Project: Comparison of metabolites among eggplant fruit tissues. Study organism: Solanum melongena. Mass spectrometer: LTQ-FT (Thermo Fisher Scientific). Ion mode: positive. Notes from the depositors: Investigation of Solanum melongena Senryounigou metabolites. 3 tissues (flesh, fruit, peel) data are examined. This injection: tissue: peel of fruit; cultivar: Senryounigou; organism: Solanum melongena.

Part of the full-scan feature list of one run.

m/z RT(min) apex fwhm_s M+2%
282.282 54.08 1.4e3 25 -
282.275 54.08 1.0e3 17 -
1125.765 54.08 7.9e2 55 -
873.609 54.08 7.5e2 46 -
561.857 54.08 4.9e2 20 -
926.584 54.13 2.4e3 17 -
540.613 54.13 9.9e2 40 -
1124.477 54.13 6.4e2 242 -
1139.493 54.13 3.9e2 23 -
695.500 54.18 1.1e3 57 -
561.843 54.18 8.1e2 31 -
1123.405 54.18 5.7e2 72 -
1140.529 54.23 5.5e2 49 -
561.791 54.23 5.4e2 66 -
591.260 54.27 1.9e3 14 -
764.538 54.27 1.2e3 49 -
1141.707 54.27 6.1e2 63 -
820.557 54.32 1.8e3 15 -
789.515 54.32 1.3e3 15 -
806.541 54.37 2.0e3 29 -
1125.712 54.37 1.9e3 131 -
1125.561 54.37 8.2e2 74 -
1103.755 54.37 4.6e2 17 -
610.298 54.37 3.9e2 17 -
810.876 54.37 3.7e2 17 -
593.276 54.42 1.5e3 26 -
435.788 54.52 6.5e2 93 -
391.289 54.52 5.0e2 15 -
1124.513 54.57 2.1e3 248 -
378.016 54.57 1.4e3 69 -
1040.481 54.57 8.8e2 103 -
436.290 54.57 7.7e2 75 -
1101.608 54.57 6.7e2 46 -
1124.865 54.57 6.0e2 20 -
872.654 54.57 5.6e2 49 -
569.817 54.57 5.2e2 23 -
117.589 54.57 4.9e2 51 -
871.454 54.57 4.2e2 29 -
1125.745 54.61 1.4e3 90 -
1140.703 54.61 1.3e3 221 -
715.487 54.61 7.2e2 29 -
561.842 54.61 6.9e2 20 -
897.681 54.61 4.3e2 34 -
1123.555 54.66 2.6e3 638 -
1119.696 54.66 2.4e3 32 -
236.184 54.66 2.2e3 55 -
714.518 54.66 2.1e3 34 -
885.554 54.66 1.8e3 23 -
1428.099 54.66 1.4e3 17 -
376.019 54.66 1.3e3 26 -
391.284 54.66 1.2e3 23 -
1123.473 54.66 1.0e3 265 -
561.831 54.66 7.3e2 63 -
566.350 54.66 7.3e2 31 -
559.343 54.66 6.9e2 40 -
559.352 54.66 6.7e2 55 -
304.641 54.66 5.6e2 40 -
376.053 54.66 5.4e2 20 -
117.589 54.66 4.6e2 77 -
1119.605 54.66 4.5e2 14 -
379.038 54.71 2.4e3 37 60
1123.594 54.71 1.9e3 61 -
1124.782 54.71 1.5e3 58 -
1132.613 54.71 1.3e3 40 -
714.530 54.71 1.1e3 40 -
1132.567 54.71 9.8e2 26 -
569.827 54.71 9.6e2 34 -
1126.714 54.71 7.3e2 58 -
1102.536 54.71 7.3e2 34 -
436.277 54.71 7.1e2 26 -
236.180 54.71 5.7e2 95 -
609.230 54.71 5.0e2 20 -
1123.406 54.71 4.7e2 14 -
377.033 54.71 4.4e2 51 -
897.521 54.71 4.3e2 26 -
1132.790 54.75 2.1e3 58 38
378.039 54.75 1.5e3 26 -
714.502 54.75 1.3e3 34 -
714.572 54.75 1.2e3 37 -
714.586 54.75 1.1e3 37 -
715.575 54.75 9.5e2 43 -
1102.583 54.75 6.4e2 216 -
378.051 54.75 6.0e2 52 -
806.579 54.80 1.8e3 32 -
1135.749 54.80 1.6e3 37 -
714.484 54.80 1.3e3 34 -
1146.757 54.80 1.2e3 57 -
886.557 54.80 1.0e3 69 -
1120.697 54.80 9.6e2 55 -
613.458 54.80 9.6e2 20 -
1132.876 54.80 8.8e2 61 -
309.997 54.80 8.0e2 32 -
376.048 54.80 7.8e2 96 -
1141.579 54.80 7.0e2 31 -
1101.825 54.80 6.7e2 37 -
792.588 54.80 6.2e2 32 -
188.017 54.80 6.1e2 105 -
775.497 54.80 4.8e2 26 -
776.540 54.85 1.0e3 26 -
792.543 54.85 5.3e2 34 -
613.470 54.85 4.5e2 26 -
1489.082 54.89 1.1e3 28 -
613.508 54.94 6.6e2 20 -
1101.635 54.94 6.4e2 44 -
117.590 54.94 4.4e2 23 -
775.535 54.99 2.1e3 32 -
1123.817 54.99 1.5e3 15 -
1103.718 54.99 1.3e3 41 -
1123.785 54.99 1.2e3 26 -
1139.523 54.99 7.2e2 61 -
1101.534 54.99 7.0e2 20 -
1121.732 54.99 4.6e2 20 -
1119.697 55.04 1.8e3 29 -
792.522 55.04 8.4e2 41 -
1103.757 55.04 4.3e2 52 -
583.415 55.14 1.3e3 24 -
1123.293 55.14 4.1e2 18 -
873.556 55.14 3.7e2 23 -
628.195 55.18 2.6e3 15 -
561.802 55.18 4.2e2 30 -
642.210 55.23 1.4e3 15 -
609.267 55.23 8.5e2 56 -
540.612 55.23 6.3e2 47 -
382.029 55.23 4.6e2 59 -
1102.637 55.28 6.2e2 18 -
304.640 55.28 5.2e2 47 -
379.039 55.33 1.9e3 44 -
873.632 55.33 7.7e2 9 -
1121.643 55.33 4.9e2 24 -
1119.604 55.33 3.9e2 44 -
562.333 55.33 3.4e2 21 -
378.039 55.38 1.3e3 12 -
562.322 55.38 9.0e2 259 -
1140.478 55.38 3.8e2 32 -
699.596 55.43 1.1e3 29 -
1123.897 55.43 8.2e2 53 -
435.775 55.43 6.3e2 65 -
1141.746 55.43 4.4e2 12 -
872.502 55.43 3.8e2 27 -
871.452 55.43 3.2e2 32 -
1102.713 55.48 2.6e3 86 -
1124.742 55.48 2.0e3 30 -
1103.700 55.48 1.2e3 38 -
378.016 55.48 1.1e3 59 -
569.806 55.48 6.4e2 86 -
610.212 55.48 5.6e2 21 -
189.015 55.48 4.9e2 53 -
566.360 55.48 4.6e2 62 -
376.019 55.53 1.0e3 21 -
561.843 55.53 6.0e2 21 -
842.699 55.53 5.7e2 56 -
843.630 55.53 4.4e2 44 -
561.768 55.53 4.2e2 24 -
810.874 55.53 4.0e2 50 -
842.603 55.53 3.9e2 30 -
727.511 55.58 7.3e2 62 -
810.942 55.58 5.1e2 44 -
1101.695 55.63 3.4e3 33 -
1081.614 55.63 7.6e2 109 -
1123.434 55.63 7.2e2 248 -
1119.656 55.63 5.6e2 73 -
1139.480 55.63 5.4e2 38 -
1124.905 55.63 4.4e2 24 -
376.053 55.63 4.3e2 47 -
1109.665 55.68 8.7e2 15 -
1101.577 55.68 7.2e2 44 -
1101.607 55.68 5.3e2 54 -
378.040 55.73 1.4e3 21 -
842.625 55.73 7.6e2 51 -
1134.661 55.73 4.4e2 39 -
236.178 55.73 3.7e2 33 -
569.850 55.73 3.2e2 24 -
842.672 55.78 4.3e3 59 12
1124.826 55.78 8.4e2 181 -
873.715 55.78 7.7e2 45 -
304.640 55.78 5.3e2 45 -
610.260 55.78 4.5e2 74 -
1141.575 55.78 4.1e2 24 -
570.327 55.83 6.6e2 21 -
566.351 55.83 4.6e2 33 -
1122.612 55.83 3.8e2 15 -
1120.784 55.83 3.5e2 15 -
873.558 55.83 3.2e2 15 -
1139.699 55.88 1.9e3 86 -
1119.697 55.88 1.7e3 21 -
1125.786 55.88 5.3e2 48 -
1103.681 55.93 7.7e2 27 -
1125.598 55.93 7.1e2 91 -
1139.525 55.93 6.0e2 68 -
561.856 55.93 3.7e2 30 -
236.184 55.97 1.9e3 65 -
376.019 55.97 1.1e3 21 -
1124.709 56.02 4.3e3 215 -
1123.758 56.02 3.2e3 233 -
1133.710 56.02 1.5e3 21 -
811.918 56.02 6.3e2 36 -
1118.654 56.08 6.6e2 33 -
1123.823 56.13 9.7e2 89 -
376.048 56.13 8.0e2 33 -
1121.641 56.13 4.5e2 48 -
1141.746 56.23 6.1e2 54 -
1101.831 56.23 5.2e2 54 -
1118.553 56.23 4.5e2 24 -
1140.485 56.23 3.6e2 18 -
377.033 56.23 2.6e2 27 -
540.612 56.27 1.1e3 30 -
702.507 56.27 9.1e2 42 -
810.373 56.27 5.9e2 92 -
561.791 56.27 5.1e2 27 -
561.780 56.27 3.9e2 83 -
1124.744 56.32 1.7e3 30 -
308.001 56.32 9.0e2 51 -
117.589 56.32 5.6e2 15 -
1125.766 56.32 5.3e2 21 -
1119.591 56.32 4.2e2 24 -
380.012 56.32 3.6e2 27 -
1123.864 56.37 4.9e2 36 -
1102.832 56.37 3.4e2 21 -
1125.709 56.42 1.7e3 23 -
569.817 56.42 5.8e2 56 -
1123.402 56.42 3.9e2 15 -
1139.783 56.47 7.0e2 92 -
1139.480 56.47 5.5e2 29 -
1133.618 56.52 5.7e2 27 -
1133.579 56.52 5.1e2 71 -
715.575 56.57 8.7e2 23 -
714.518 56.62 1.9e3 23 -
714.484 56.62 1.1e3 32 -
1133.659 56.62 9.7e2 32 -
1124.869 56.62 6.1e2 71 -
570.326 56.67 2.7e3 14 -
1133.835 56.67 1.6e3 26 -
716.523 56.67 1.1e3 11 -
714.573 56.67 1.1e3 17 -
1141.619 56.67 8.5e2 86 -
1134.795 56.67 8.0e2 32 -
570.306 56.67 6.9e2 32 -
745.504 56.71 1.3e3 17 -
117.589 56.76 7.4e2 20 -
